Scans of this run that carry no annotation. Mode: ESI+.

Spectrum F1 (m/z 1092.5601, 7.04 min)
Very strong | 636.3899
Strong | 152.0735	618.3783	636.4183	637.3928	1046.4276	1074.5354	1074.5764
Medium | 200.1543	223.0621	341.2441	358.2263	391.1205	433.3247	468.3319	469.3321	499.3450	559.1666	591.2228	600.3774	602.3992	611.2945	618.2485	642.1997	781.8774	826.9735	840.4269	924.2419	926.3371	931.4955	939.2284	961.2451	1072.5074	1072.7002	1074.1958	1077.9806

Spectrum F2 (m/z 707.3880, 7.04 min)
Very strong | 707.3892
Strong | 373.1938
Medium | 147.0992	189.1657	191.1816	282.1999	357.1993	358.2268	374.1835	374.2041	382.1883	414.3605	477.2399	586.3800
Weak | 127.0330	133.0881	148.1098	223.1817	231.1465	280.1796	344.1947	358.2051	370.0137	374.2169	377.1939	389.2362	417.3267	529.1880	533.2221	577.0077	585.3626	585.3892	622.6872	648.5004	657.1608	671.3153

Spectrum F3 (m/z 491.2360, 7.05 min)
Very strong | 410.6995	455.2830	473.2480	474.2404	491.2294
Strong | 99.0483	132.0312	139.1149	151.0871	177.1614	181.0591	181.0862	185.1448	187.1160	220.1487	231.1812	249.0427	261.0259	261.1465	265.0956	287.1342	341.2111	344.1838	344.2124	364.1561	365.1816	376.0928	391.2630	395.1391	398.9856	409.2200	409.3285	445.1534	451.2621	472.3168	473.2801

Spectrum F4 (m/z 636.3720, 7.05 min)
Very strong | 134.0592	152.0694	152.0773
Strong | 135.0627	151.0661	152.0847	358.2355	425.8409	447.2858	449.3081	467.3356	470.7508	601.3193	636.3635
Medium | 74.0990	302.1449	319.0535	369.2590	391.2726	402.2926	423.2948	425.4113	431.2661	457.0709	486.3257	489.2137	505.2902	523.1788	551.3395	552.2942	553.2239	575.1912	587.3423	597.2815	614.2272	618.3826

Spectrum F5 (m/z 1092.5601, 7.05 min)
Very strong | 296.1087	618.3743	636.3846
Strong | 134.0680	186.1581	233.1550	259.0923	277.0999	279.1892	294.1091	441.8137	467.3277	555.3582	566.2414	637.4184	642.3546	668.3577	678.4159	682.0415	697.2906	731.5455	732.4221	745.0200	760.8451	791.5267	808.2872	851.2167	887.9343	925.4506	929.9235	963.1558	1000.3912	1028.9147	1056.0686	1074.5062	1075.5004

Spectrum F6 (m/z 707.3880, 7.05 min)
Very strong | 707.3799
Strong | 373.2043
Medium | 171.1326	177.1224	405.3216	471.2184	689.3334	690.1755
Weak | 105.0322	133.0894	169.0509	178.1120	189.1641	189.1775	207.1482	299.1687	340.2282	357.0782	357.1852	357.1978	385.2713	394.2942	435.3250	567.3593	581.7402	585.3693	590.6365	592.2809	620.0491	621.1566	636.3571	661.1844	678.3727	686.5818	687.1902	690.3664

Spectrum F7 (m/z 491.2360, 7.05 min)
Very strong | 107.0878	151.0834	218.0822	289.0954	331.6858	388.2047	425.1505	451.1777	451.2792	474.1886	474.2357
Strong | 133.1028	138.0963	150.0638	163.1087	173.0968	207.0835	221.1187	222.0909	270.1043	278.1976	280.1879	301.2149	305.1921	318.0618	338.0878	342.2483	345.9843	363.1860	369.1364	375.1399	392.1898	430.1611	435.7851	451.3094	460.2216

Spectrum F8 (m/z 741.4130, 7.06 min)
Very strong | 601.3749	619.3848
Strong | 451.3208	469.3320	602.3762	620.3898
Medium | 205.1590	223.1686	249.1896	433.3096	452.3225	470.3334	487.3380	583.3734	723.4095
Weak | 175.1467	187.1497	203.1410	221.1910	231.1351	434.3122	488.3470	573.3816

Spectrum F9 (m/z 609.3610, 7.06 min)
Very strong | 469.3322	487.3427
Strong | 205.1613	223.1674	451.3234	470.3346
Medium | 175.1538	187.1573	223.1797	231.1346	231.1467	409.3146	433.3096	441.3448	451.3421	452.3226	488.3378	488.3568
Weak | 145.0984	147.1172	159.1178	161.1361	173.1356	177.1694	185.1350	203.1498	206.1613	213.1650	224.1707	229.1648	403.3040	415.3055	434.3109	609.3698

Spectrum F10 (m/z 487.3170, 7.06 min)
Very strong | 451.3223	469.3315
Strong | 145.1028	147.1136	175.1462	187.1470	205.1582	223.1676	409.3108	427.3248	433.3125	470.3343
Medium | 119.0837	119.0902	131.0830	147.1254	159.1267	175.1096	185.1353	187.1571	199.1483	203.1429	205.1702	211.1568	213.1250	215.1416	215.1796	231.1376	231.1463	232.1451	281.1884	410.3268	425.3060	434.3137	452.3133	470.3194

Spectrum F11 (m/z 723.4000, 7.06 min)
Very strong | 601.3736
Strong | 451.3228	469.3326	602.3785	723.4107
Medium | 175.1525	205.1585	223.1698	231.1375	433.3078	452.3200	470.3417	583.3608
Weak | 187.1481	393.2838	433.3285	434.3256

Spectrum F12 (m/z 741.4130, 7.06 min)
Very strong | 601.3740	619.3862
Strong | 451.3207	469.3313	602.3799	620.3861
Medium | 175.1491	203.1478	205.1614	223.1719	433.3206	452.3222	470.3345	573.3682	583.3618
Weak | 187.1547	203.1843	231.1423	231.1767	249.1843	393.2793	415.2950	433.3050	487.3431	541.3530	573.3970	723.4039	723.4273	724.4182

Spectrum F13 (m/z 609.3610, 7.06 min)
Very strong | 469.3324
Strong | 205.1603	470.3352	487.3437
Medium | 175.1488	187.1518	223.1684	231.1394	409.3148	425.3071	429.2954	433.3107	441.3401	451.3078	451.3246	452.3261	488.3446	488.3664
Weak | 147.1208	175.1600	185.1383	203.1391	213.1296	229.1593	393.2793	415.3027	427.3247	457.3300	591.3666	609.3570

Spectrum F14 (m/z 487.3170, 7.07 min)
Very strong | 205.1594	451.3281	469.3340
Strong | 145.1068	161.1339	175.1531	185.1331	187.1456	203.1453	223.1711	231.1416	427.3220	433.3146	452.3289	470.3359
Medium | 119.0827	159.1193	160.1335	169.1058	173.1372	201.1646	206.1595	213.1306	215.1535	227.1403	229.1578	232.1454	249.1582	375.2834	391.2928	409.3081	421.3246	425.3045	430.3004	443.3173	470.3562

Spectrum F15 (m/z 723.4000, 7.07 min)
Very strong | 601.3753
Strong | 469.3374	602.3763
Medium | 205.1570	223.1673	231.1418	433.3090	451.3127	451.3270	452.3283	470.3293	573.3648	573.3849	574.3765	584.3680
Weak | 147.1202	175.1531	187.1538	205.1675	213.1349	229.1598	393.2793	423.3304	433.3302	434.3261	583.3578	583.3802	602.4173

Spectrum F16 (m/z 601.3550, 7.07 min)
Very strong | 469.3254	601.3525
Strong | 115.0424	205.1587	206.1637	213.1325	231.1478	274.2035	415.3015	433.3033	433.3229	451.3253	470.3408	583.3475	583.3636	584.3616
Medium | 147.1189	152.0715	159.1226	171.0883	175.1533	197.1298	217.1561	223.1763	230.1233	231.1366	231.1792	248.1797	254.1629	263.1700	296.2094	313.2204	386.2853	387.2056	451.3073	526.8160

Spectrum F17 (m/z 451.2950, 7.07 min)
Very strong | 147.1189	231.1417
Strong | 95.0919	145.1026	157.0951	159.1143	175.1488	175.1602	177.1660	185.1301	187.1473	205.1613	211.1455	213.1284	227.1471	233.1593	281.1938	320.2346	392.1922	393.2905	410.2004	433.3011	433.3203	434.3234
Medium | 99.0467	140.0743	163.1535	205.1751	215.1369	249.1464	253.1986	264.0942	270.2057	384.7140	403.3132	433.2777

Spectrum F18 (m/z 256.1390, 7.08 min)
Very strong | 238.1613
Strong | 208.1110	239.1635
Medium | 209.1215	213.1574	222.1321	223.1348	223.1451	238.1338
Weak | 171.0893	171.1043	208.1258	212.1478	213.1480	239.1751	256.1417

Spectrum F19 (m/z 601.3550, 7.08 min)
Very strong | 189.1670	231.1394	433.3126	451.3213	469.3240	556.3859	583.3609
Strong | 127.0837	145.1017	175.1532	205.1606	210.1489	224.1704	227.1444	228.1535	232.1509	243.1931	247.1414	248.1321	258.0763	271.1269	304.2166	337.2075	365.1373	375.3012	433.2997	434.3152	452.0202	463.2065	467.1683	538.3087	544.3347	548.2433	573.3868	584.2861	584.3992

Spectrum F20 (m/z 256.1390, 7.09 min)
Very strong | 238.1594
Strong | 223.1349
Medium | 139.0253	156.1017	171.1111	184.1167	198.1376	199.1437	208.1098	209.1230	210.1270	212.1467	213.1610	222.1293	223.1499	239.1656	242.1898
Weak | 81.0686	131.0854	132.0221	139.0117	145.1036	158.0553	160.9991	169.1030	183.1037	194.1024	198.1259	199.1305	214.1396	215.0497	224.1398	227.1708	238.2111	241.1621	244.1196

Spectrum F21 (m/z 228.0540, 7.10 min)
Very strong | 213.0643
Strong | 210.1284
Medium | 91.0547	93.0710	96.0889	100.9575	101.9714	117.0717	123.1163	131.0844	147.0902	157.0855	167.0766	171.1082	172.0324	172.0747	172.0873	173.1192	181.0955	182.1028	184.0414	185.1228	186.0390	186.0934	187.0592	195.0845	195.1066	197.0364	201.0790	212.0551	214.0646
Weak | 93.0655	122.0672	145.0727	158.0556	158.0690

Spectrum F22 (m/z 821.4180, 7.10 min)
Very strong | 821.4219
Medium | 173.0443	612.3609	791.4295
Weak | 202.0481	569.3633	612.3922	613.3641	614.3704	641.3588	656.9345	657.3622	657.3831	658.3781	780.4116	781.4245	791.3920	792.4301	792.4548	812.9213	813.9210	815.9167

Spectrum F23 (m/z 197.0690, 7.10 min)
Very strong | 140.0298
Medium | 111.0258	111.0325	141.0357
Weak | 112.0340	127.0180	141.0685	152.0705	156.0916

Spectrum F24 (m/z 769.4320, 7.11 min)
Very strong | 769.4410
Strong | 134.0636	151.0627	152.0701
Weak | 99.0465	104.0465	104.0531	105.0612	127.0399	133.0516	153.0800	353.1180	365.1501	374.0388	387.2010	397.0996	413.3075	467.2764	487.2981	687.0396	710.2134	735.2345

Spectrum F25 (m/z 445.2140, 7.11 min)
Very strong | 345.1900
Strong | 273.1656
Medium | 133.1000	149.0244	205.0541	207.0571	207.0705	263.0886	267.1758	285.1847	296.2233	296.3468	297.0395	346.1862	346.2040	353.0670	353.0831	355.0789	369.2328	409.2726
Weak | 95.0880	149.0321	210.0519	253.1989	265.1595	287.1407	297.2235	302.2234	313.2297	337.1793	339.2311	341.2110	402.1669	404.1978	410.2791	428.2347

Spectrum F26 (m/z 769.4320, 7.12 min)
Very strong | 151.0638	152.0737	769.4409
Medium | 134.0560	134.0635	152.0639
Weak | 104.0583	133.0608	133.0999	134.0739	156.0220	214.1390	219.0577	240.7876	281.1250	287.1612	293.1755	339.1132	351.2169	364.1946	368.1172	397.1590	425.0043	431.2644	433.2773	450.2265	513.3354	575.3511	592.0296	593.4048	602.3931	620.7699	652.1827	678.8892	711.4669	746.8594

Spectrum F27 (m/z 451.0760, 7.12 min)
Very strong | 149.0243	207.0640	229.0454
Strong | 171.0061	208.0727
Medium | 109.0679	135.1100	147.1191	150.0252	151.0730	167.0285	173.0621	189.0608	197.0837	202.1730	261.1401	263.0862	263.0937	271.0901	271.2364	283.2171	305.1940	319.1254	320.9965	352.1689	382.1862	393.1172	398.6842	403.3045	406.2158	406.2669	407.2825	411.3224	416.3207	433.1280	433.3229

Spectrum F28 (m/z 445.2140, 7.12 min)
Very strong | 345.1894
Strong | 149.0228	207.0636	263.0905	273.1722	346.1975	353.0681	409.2712
Medium | 161.1390	189.0549	205.0443	205.0545	207.0768	215.1376	249.1621	267.1710	268.1872	271.2046	273.1870	285.1895	286.2004	287.1429	296.3334	297.0458	297.2169	297.2302	339.2312	355.0783	359.1356	387.2097	391.2592	410.2761	410.3235	427.2823	445.2099
Weak | 253.1690

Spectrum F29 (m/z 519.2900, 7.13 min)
Very strong | 152.0772	345.2057	369.1891	393.2345	479.2403
Strong | 135.0152	147.0843	244.0930	251.1104	257.0549	263.1330	265.1161	266.1088	287.1497	289.2057	290.3266	291.1539	292.1378	293.0985	329.1379	342.1210	344.2303	357.2293	364.1871	379.1299	389.2515	391.2200	409.1498	426.2432	448.1937	473.1577	474.2629	475.1133	479.2219	480.1827	501.3483

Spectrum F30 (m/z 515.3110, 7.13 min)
Very strong | 160.1293	203.1786	247.0955	266.1161	287.1635	305.0598	359.6885	373.2377	379.2685	405.1496	421.2388	429.0502	429.2152	437.6595	479.2796	480.2724	508.2708
Strong | 134.0639	176.1391	181.0988	245.0796	261.0759	268.1158	319.1972	360.0420	361.2229	363.0116	371.2319	415.2482	445.2842	452.1409	471.3161	497.3063

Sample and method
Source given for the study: cover crops
Preparation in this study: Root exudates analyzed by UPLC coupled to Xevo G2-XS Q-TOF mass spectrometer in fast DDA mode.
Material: root exudate
Dataset: CoverCrop RootExudates LCMS/MS DDA
Tags: cover crops
MassIVE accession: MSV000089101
